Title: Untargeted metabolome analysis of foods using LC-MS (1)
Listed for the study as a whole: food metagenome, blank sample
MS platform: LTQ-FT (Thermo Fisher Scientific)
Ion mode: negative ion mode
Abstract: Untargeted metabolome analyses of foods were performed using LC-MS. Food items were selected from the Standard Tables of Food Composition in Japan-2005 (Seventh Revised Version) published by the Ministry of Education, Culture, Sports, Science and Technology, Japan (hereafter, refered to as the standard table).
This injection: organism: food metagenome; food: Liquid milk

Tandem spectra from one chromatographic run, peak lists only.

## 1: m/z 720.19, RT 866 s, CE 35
| m/z | rel. int. |
|---|---|
| 376.1108 | 8 |
| 377.1909 | 100 |
| 439.8369 | 9 |
| 482.9664 | 22 |
| 521.7979 | 34 |
| 527.9024 | 31 |
| 621.7019 | 15 |
| 657.4880 | 15 |

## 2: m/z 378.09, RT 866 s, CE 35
| m/z | rel. int. |
|---|---|
| 142.9737 | 4 |
| 143.8411 | 3 |
| 161.0192 | 100 |
| 162.0187 | 50 |
| 178.9304 | 44 |
| 179.9828 | 15 |
| 281.0016 | 4 |
| 281.9751 | 5 |
| 341.2540 | 5 |
| 342.1441 | 11 |

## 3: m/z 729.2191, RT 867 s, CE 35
| m/z | rel. int. |
|---|---|
| 326.1215 | 8 |
| 388.0668 | 42 |
| 438.9453 | 10 |
| 511.8303 | 12 |
| 537.7903 | 41 |
| 584.2025 | 16 |
| 632.2141 | 100 |
| 649.5710 | 6 |
| 684.2817 | 8 |

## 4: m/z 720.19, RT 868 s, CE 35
| m/z | rel. int. |
|---|---|
| 378.1403 | 69 |
| 422.2153 | 47 |
| 463.2319 | 100 |
| 528.0584 | 60 |

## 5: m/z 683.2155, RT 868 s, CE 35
| m/z | rel. int. |
|---|---|
| 208.0110 | 10 |
| 322.9557 | 15 |
| 341.0317 | 49 |
| 464.2531 | 7 |
| 467.2405 | 13 |
| 493.0856 | 18 |
| 502.1339 | 24 |
| 503.1226 | 17 |
| 521.3326 | 9 |
| 595.2075 | 63 |
| 604.6368 | 25 |
| 621.3591 | 20 |
| 647.2674 | 6 |
| 665.1603 | 100 |

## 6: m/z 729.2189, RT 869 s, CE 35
| m/z | rel. int. |
|---|---|
| 370.0972 | 16 |
| 386.2783 | 10 |
| 387.3607 | 26 |
| 567.8235 | 8 |
| 632.3632 | 100 |
| 711.8069 | 18 |

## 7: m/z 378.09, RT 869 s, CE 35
| m/z | rel. int. |
|---|---|
| 142.9563 | 7 |
| 160.9427 | 100 |
| 162.0103 | 25 |
| 178.9467 | 51 |
| 180.0526 | 13 |
| 262.7996 | 4 |
| 263.7773 | 6 |
| 341.0894 | 6 |
| 342.0229 | 5 |

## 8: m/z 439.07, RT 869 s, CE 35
| m/z | rel. int. |
|---|---|
| 124.9117 | 3 |
| 142.9939 | 6 |
| 161.0414 | 100 |
| 179.0826 | 8 |
| 231.0895 | 11 |
| 281.0450 | 5 |
| 290.8806 | 4 |
| 300.2435 | 40 |
| 307.1289 | 5 |
| 332.9227 | 15 |
| 335.0374 | 8 |
| 346.8602 | 4 |
| 379.0866 | 25 |
| 393.4253 | 4 |
| 394.9226 | 7 |
| 421.0490 | 58 |

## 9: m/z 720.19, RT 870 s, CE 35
| m/z | rel. int. |
|---|---|
| 276.2139 | 44 |
| 377.1330 | 100 |
| 467.8658 | 37 |
| 496.3040 | 23 |
| 527.1500 | 46 |
| 527.7589 | 45 |
| 630.6160 | 79 |
| 655.8216 | 44 |
| 674.0539 | 35 |
| 702.5341 | 29 |

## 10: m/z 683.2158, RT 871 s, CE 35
| m/z | rel. int. |
|---|---|
| 340.9665 | 100 |
| 387.1130 | 12 |
| 489.9006 | 6 |
| 491.2891 | 4 |
| 503.0997 | 42 |
| 587.4763 | 12 |
| 595.1732 | 28 |
| 621.3405 | 8 |
| 623.1953 | 6 |
| 636.6564 | 6 |
| 646.8273 | 3 |
| 663.0483 | 7 |
| 665.2241 | 33 |

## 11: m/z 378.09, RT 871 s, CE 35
| m/z | rel. int. |
|---|---|
| 142.9561 | 6 |
| 144.0883 | 4 |
| 160.9175 | 100 |
| 161.9633 | 60 |
| 178.9606 | 47 |
| 179.9167 | 19 |
| 263.8768 | 10 |
| 281.0367 | 7 |
| 341.0353 | 10 |
| 342.0193 | 10 |

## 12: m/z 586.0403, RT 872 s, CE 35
| m/z | rel. int. |
|---|---|
| 199.9249 | 26 |
| 258.0500 | 5 |
| 262.0978 | 5 |
| 285.9974 | 4 |
| 288.0661 | 9 |
| 304.0305 | 79 |
| 318.0677 | 5 |
| 334.0898 | 3 |
| 378.0831 | 19 |
| 396.0820 | 43 |
| 424.1335 | 4 |
| 436.1949 | 15 |
| 466.1752 | 8 |
| 482.1844 | 35 |
| 496.0432 | 8 |
| 526.0927 | 100 |
| 568.0458 | 14 |

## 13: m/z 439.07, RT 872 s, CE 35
| m/z | rel. int. |
|---|---|
| 160.9563 | 100 |
| 178.8876 | 45 |
| 262.9344 | 8 |
| 281.2048 | 7 |
| 316.8941 | 7 |
| 319.1567 | 6 |
| 325.2207 | 6 |
| 332.9682 | 16 |
| 334.9239 | 25 |
| 341.1363 | 10 |
| 350.9835 | 7 |
| 379.2278 | 96 |
| 391.0659 | 6 |
| 392.9422 | 8 |
| 394.1133 | 4 |
| 395.3601 | 5 |
| 401.0876 | 14 |
| 403.2566 | 23 |
| 421.1204 | 50 |

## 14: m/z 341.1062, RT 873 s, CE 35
| m/z | rel. int. |
|---|---|
| 160.9832 | 100 |
| 179.0053 | 30 |

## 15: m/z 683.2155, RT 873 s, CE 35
| m/z | rel. int. |
|---|---|
| 323.3531 | 8 |
| 341.0145 | 100 |
| 420.8771 | 43 |
| 535.0646 | 8 |
| 563.2535 | 17 |
| 569.5728 | 14 |
| 574.9615 | 32 |
| 579.4322 | 20 |
| 585.2836 | 19 |
| 595.2695 | 10 |
| 604.9792 | 11 |
| 621.3468 | 20 |
| 623.6089 | 10 |
| 637.2252 | 8 |
| 665.0896 | 84 |

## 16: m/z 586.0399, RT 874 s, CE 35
| m/z | rel. int. |
|---|---|
| 200.0081 | 16 |
| 257.9871 | 6 |
| 262.1296 | 4 |
| 288.1207 | 6 |
| 303.9128 | 73 |
| 318.0150 | 4 |
| 378.0539 | 21 |
| 394.0378 | 3 |
| 396.0812 | 42 |
| 424.1110 | 4 |
| 436.2800 | 10 |
| 466.1981 | 9 |
| 482.1582 | 30 |
| 496.0231 | 7 |
| 526.0832 | 100 |
| 568.1402 | 12 |

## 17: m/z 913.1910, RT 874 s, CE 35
| m/z | rel. int. |
|---|---|
| 295.1280 | 33 |
| 622.0218 | 64 |
| 737.8486 | 65 |
| 827.5151 | 27 |
| 877.4246 | 100 |
| 894.9746 | 73 |

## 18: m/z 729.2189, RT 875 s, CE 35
| m/z | rel. int. |
|---|---|
| 281.1928 | 11 |
| 307.3192 | 24 |
| 325.1818 | 13 |
| 326.1961 | 26 |
| 385.2433 | 100 |
| 385.9053 | 17 |
| 387.0671 | 59 |
| 458.7872 | 34 |
| 708.3574 | 49 |

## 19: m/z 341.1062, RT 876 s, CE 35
| m/z | rel. int. |
|---|---|
| 160.9659 | 100 |
| 179.0211 | 18 |
| 180.9871 | 4 |
| 184.8840 | 5 |
| 191.0450 | 4 |
| 237.0257 | 5 |
| 243.1762 | 9 |
| 251.1174 | 8 |
| 279.2700 | 7 |
| 280.7975 | 10 |
| 322.9091 | 7 |

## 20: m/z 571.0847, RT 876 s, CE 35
| m/z | rel. int. |
|---|---|
| 190.9860 | 22 |
| 229.0058 | 100 |
| 330.9107 | 3 |
| 348.8146 | 4 |
| 391.0226 | 4 |
| 409.0761 | 19 |
| 492.9352 | 6 |
| 511.0051 | 18 |

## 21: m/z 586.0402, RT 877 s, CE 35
| m/z | rel. int. |
|---|---|
| 199.9772 | 18 |
| 258.0323 | 3 |
| 262.0098 | 4 |
| 285.8558 | 4 |
| 288.1301 | 8 |
| 303.9736 | 54 |
| 318.0691 | 3 |
| 378.1508 | 18 |
| 395.9723 | 42 |
| 423.9393 | 3 |
| 436.1488 | 12 |
| 466.1648 | 17 |
| 482.1710 | 28 |
| 496.1197 | 9 |
| 526.0451 | 100 |
| 568.0814 | 11 |

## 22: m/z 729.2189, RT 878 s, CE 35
| m/z | rel. int. |
|---|---|
| 324.9957 | 28 |
| 385.2786 | 26 |
| 386.1479 | 26 |
| 387.0923 | 100 |
| 537.1998 | 43 |
| 548.8790 | 22 |
| 567.0311 | 25 |
| 682.3240 | 20 |
| 708.3484 | 38 |
| 713.9131 | 14 |

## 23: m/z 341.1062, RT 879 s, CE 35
| m/z | rel. int. |
|---|---|
| 112.9751 | 5 |
| 143.0415 | 5 |
| 160.9828 | 100 |
| 178.9318 | 23 |
| 197.0563 | 6 |
| 250.9295 | 6 |
| 265.2251 | 4 |
| 279.1261 | 8 |
| 281.2490 | 6 |
| 296.8189 | 4 |
| 323.2306 | 7 |

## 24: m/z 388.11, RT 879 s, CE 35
| m/z | rel. int. |
|---|---|
| 161.0929 | 58 |
| 162.0594 | 39 |
| 178.1842 | 5 |
| 179.0143 | 8 |
| 263.9211 | 5 |
| 273.2438 | 5 |
| 340.9678 | 15 |
| 341.8491 | 100 |

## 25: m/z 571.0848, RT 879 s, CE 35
| m/z | rel. int. |
|---|---|
| 191.0547 | 18 |
| 229.0392 | 100 |
| 274.8445 | 4 |
| 391.1002 | 6 |
| 408.9558 | 18 |
| 451.0568 | 3 |
| 493.0842 | 8 |
| 511.0747 | 16 |

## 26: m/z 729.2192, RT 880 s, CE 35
| m/z | rel. int. |
|---|---|
| 274.0378 | 9 |
| 385.1550 | 83 |
| 386.1963 | 100 |
| 386.9848 | 75 |
| 404.0250 | 17 |
| 567.2122 | 5 |
| 622.6544 | 10 |
| 708.4484 | 6 |
| 709.2729 | 9 |

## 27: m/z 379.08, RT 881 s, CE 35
| m/z | rel. int. |
|---|---|
| 112.9368 | 3 |
| 143.0674 | 5 |
| 160.9427 | 100 |
| 161.9344 | 15 |
| 162.9844 | 4 |
| 179.0008 | 39 |
| 180.0119 | 6 |
| 262.8119 | 7 |
| 341.0099 | 7 |
| 342.0221 | 5 |

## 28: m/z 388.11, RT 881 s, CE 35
| m/z | rel. int. |
|---|---|
| 160.9816 | 30 |
| 161.9955 | 25 |
| 179.0234 | 3 |
| 262.9517 | 4 |
| 281.8447 | 5 |
| 340.8242 | 9 |
| 341.9658 | 100 |

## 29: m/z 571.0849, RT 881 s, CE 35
| m/z | rel. int. |
|---|---|
| 191.1138 | 15 |
| 229.0172 | 100 |
| 274.7409 | 7 |
| 390.9562 | 5 |
| 409.1072 | 16 |
| 492.8933 | 3 |
| 511.0121 | 21 |

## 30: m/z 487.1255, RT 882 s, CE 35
| m/z | rel. int. |
|---|---|
| 144.9365 | 100 |
| 289.1186 | 6 |
| 326.1822 | 10 |
| 341.3491 | 5 |
| 388.9545 | 7 |
| 397.3354 | 4 |
| 399.1432 | 4 |
| 411.2422 | 26 |
| 414.9740 | 20 |
| 429.2631 | 3 |
| 440.4671 | 16 |
| 441.2119 | 27 |
| 442.3385 | 6 |
| 443.4798 | 7 |
| 451.1462 | 15 |
| 464.7884 | 14 |
| 468.8101 | 58 |

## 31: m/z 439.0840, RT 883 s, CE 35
| m/z | rel. int. |
|---|---|
| 160.9578 | 100 |
| 178.9263 | 49 |
| 241.1166 | 20 |
| 263.1345 | 13 |
| 341.0107 | 9 |
| 379.2558 | 49 |
| 395.2025 | 51 |
| 403.1608 | 16 |
| 421.0617 | 99 |

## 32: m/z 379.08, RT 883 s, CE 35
| m/z | rel. int. |
|---|---|
| 142.9001 | 8 |
| 160.9643 | 100 |
| 161.9575 | 16 |
| 179.0463 | 41 |
| 180.0720 | 7 |
| 263.1080 | 6 |
| 280.8026 | 3 |
| 341.0632 | 6 |
| 342.0710 | 4 |

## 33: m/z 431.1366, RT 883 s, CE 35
| m/z | rel. int. |
|---|---|
| 161.0289 | 100 |
| 178.9175 | 31 |
| 262.7747 | 7 |
| 280.7825 | 3 |
| 311.0200 | 24 |
| 325.3234 | 5 |
| 333.0988 | 4 |
| 340.9589 | 30 |
| 371.0753 | 41 |
| 385.2662 | 16 |

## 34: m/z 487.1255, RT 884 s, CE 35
| m/z | rel. int. |
|---|---|
| 145.0422 | 100 |
| 204.9011 | 14 |
| 295.0196 | 24 |
| 297.1670 | 3 |
| 365.0391 | 9 |
| 383.0846 | 25 |
| 389.1201 | 11 |
| 396.2332 | 11 |
| 397.3327 | 11 |
| 403.3063 | 22 |
| 425.1038 | 4 |
| 426.8770 | 15 |
| 441.0669 | 39 |
| 442.2076 | 9 |
| 468.7328 | 11 |

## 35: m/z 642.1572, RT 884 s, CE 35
| m/z | rel. int. |
|---|---|
| 300.1186 | 100 |
| 358.9866 | 5 |

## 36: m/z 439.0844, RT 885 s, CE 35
| m/z | rel. int. |
|---|---|
| 161.0345 | 100 |
| 178.9790 | 42 |
| 226.8264 | 6 |
| 240.2104 | 5 |
| 241.2344 | 7 |
| 277.0500 | 6 |
| 281.0324 | 4 |
| 296.9162 | 6 |
| 332.8141 | 3 |
| 334.8501 | 10 |
| 341.0601 | 5 |
| 379.1007 | 30 |
| 391.0809 | 5 |
| 392.9235 | 11 |
| 403.3194 | 15 |
| 420.1194 | 4 |
| 421.0728 | 48 |

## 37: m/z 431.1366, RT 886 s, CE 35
| m/z | rel. int. |
|---|---|
| 160.9717 | 100 |
| 178.9282 | 27 |
| 263.0181 | 7 |
| 280.9117 | 4 |
| 310.9302 | 26 |
| 325.2231 | 6 |
| 341.0161 | 26 |
| 371.0016 | 39 |
| 385.2691 | 31 |
| 386.8598 | 4 |

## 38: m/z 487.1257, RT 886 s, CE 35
| m/z | rel. int. |
|---|---|
| 145.0280 | 100 |
| 201.1385 | 19 |
| 205.9533 | 10 |
| 294.9550 | 30 |
| 324.9098 | 25 |
| 345.3412 | 14 |
| 403.3958 | 71 |
| 411.1937 | 6 |
| 424.7927 | 7 |
| 438.9673 | 12 |
| 441.0222 | 60 |
| 451.1605 | 10 |
| 469.1298 | 59 |

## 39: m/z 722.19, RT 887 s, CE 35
| m/z | rel. int. |
|---|---|
| 260.1412 | 23 |
| 291.7636 | 9 |
| 361.0849 | 15 |
| 379.8475 | 70 |
| 421.2068 | 55 |
| 529.9313 | 6 |
| 538.9620 | 27 |
| 567.7302 | 8 |
| 624.1926 | 100 |
| 661.5838 | 31 |

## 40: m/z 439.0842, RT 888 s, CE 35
| m/z | rel. int. |
|---|---|
| 161.0093 | 100 |
| 179.0803 | 27 |
| 259.1590 | 5 |
| 263.1357 | 4 |
| 276.8865 | 16 |
| 280.7265 | 7 |
| 318.8910 | 8 |
| 332.9764 | 10 |
| 376.7378 | 4 |
| 379.0177 | 50 |
| 395.3150 | 20 |
| 411.6695 | 6 |
| 421.1868 | 50 |
